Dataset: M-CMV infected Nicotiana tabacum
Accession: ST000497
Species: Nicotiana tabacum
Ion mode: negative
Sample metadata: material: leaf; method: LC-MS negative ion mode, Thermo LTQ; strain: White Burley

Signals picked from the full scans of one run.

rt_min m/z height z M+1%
2.18 206.3 6.6e3 - -
2.20 203.1 6.7e4 1 12
2.23 247.1 6.7e3 - -
2.26 351.1 1.3e4 1 15
2.26 307.2 5.9e3 - -
2.29 368.0 1.3e4 1 21
2.33 307.2 7.7e3 1 20
2.34 279.1 6.1e3 1 20
2.39 350.1 7.7e3 1 21
2.40 368.0 1.6e4 1 17
2.41 299.1 1.2e4 1 16
2.42 337.1 9.0e3 1 17
2.47 421.1 6.1e3 1 21
2.49 349.2 9.3e3 1 14
2.50 351.1 6.3e4 1 16
2.57 126.1 1.7e4 - -
2.58 467.2 1.2e4 1 21
2.69 319.0 1.7e4 1 20
2.72 261.1 1.5e4 1 15
2.74 319.0 1.2e4 1 23
2.74 175.0 6.8e3 1 14
2.74 450.1 6.4e3 1 28
2.77 683.1 5.4e3 1 34
2.78 144.9 1.2e4 - -
2.79 472.3 2.0e4 1 29
2.83 171.1 8.6e3 - -
2.92 686.3 3.2e4 1 40
2.92 387.3 6.4e3 1 20
2.93 198.1 1.5e6 1 11
2.93 200.0 4.8e5 1 10
2.93 396.9 2.0e5 1 30
2.93 399.0 1.1e5 1 21
2.93 401.0 4.1e4 1 20
2.93 600.1 2.0e4 1 36
2.93 243.8 1.5e4 - -
2.93 419.1 1.3e4 1 31
2.93 421.2 1.1e4 1 22
2.93 620.2 1.1e4 1 42
2.93 618.2 8.2e3 - -
2.93 233.9 7.4e3 - -
2.93 602.2 7.1e3 1 28
2.93 293.2 7.0e3 1 26
2.93 636.2 6.6e3 1 37
2.93 634.2 6.2e3 1 40
2.93 622.2 6.2e3 1 27
2.93 823.0 6.0e3 1 48
2.93 619.3 5.8e3 - -
2.94 821.0 1.2e4 1 43
2.94 282.0 1.0e4 - -
2.94 819.0 7.1e3 1 71
2.95 467.9 2.1e4 1 28
2.95 269.1 1.3e4 1 29
2.96 702.4 3.1e4 1 32
2.98 681.1 1.6e4 1 30
2.99 855.2 9.9e3 1 52
3.03 227.1 2.1e4 1 15
3.04 255.2 1.7e4 - -
3.08 686.3 1.8e4 1 38
3.08 716.3 5.5e3 1 41
3.09 702.3 8.3e3 1 35
3.09 385.2 7.4e3 1 27
3.13 387.1 7.9e3 - -
3.14 869.4 8.3e3 1 56
3.17 242.1 4.1e5 1 18
3.17 244.0 3.6e5 1 10
3.17 486.9 6.3e4 1 29
3.17 488.8 2.8e4 1 25
3.17 486.2 1.9e4 - -
3.17 484.2 1.5e4 - -
3.17 509.1 7.2e3 1 27
3.17 328.0 6.1e3 1 26
3.18 484.9 3.5e4 - -
3.18 779.8 8.6e3 1 54
3.18 777.9 8.2e3 1 59
3.19 226.1 5.8e3 - -
3.20 839.4 1.4e4 1 60
3.21 229.1 9.4e3 1 22
3.24 698.4 5.0e4 1 39
3.24 598.2 5.7e3 1 36
3.25 535.2 2.9e4 1 25
3.27 381.2 1.1e4 1 20
3.32 837.4 5.4e3 1 53
3.33 803.1 6.3e3 1 47
3.35 821.2 1.1e4 1 43
3.37 417.3 1.5e4 1 25
3.45 449.2 3.1e4 1 22
3.46 837.3 9.2e3 1 51
3.47 411.1 5.5e3 - -
3.49 83.0 6.0e3 - -
3.52 484.1 1.3e4 1 23
3.53 625.3 1.6e4 1 31
3.54 299.2 3.7e4 1 18
3.59 431.4 1.0e4 1 19
3.60 299.3 7.8e3 - -
3.61 835.4 8.0e3 1 46
3.64 431.4 2.6e4 1 24
3.65 444.4 5.7e3 1 35
3.66 821.3 3.5e5 1 43
3.66 843.2 9.3e3 1 60
3.69 698.3 9.5e3 1 39
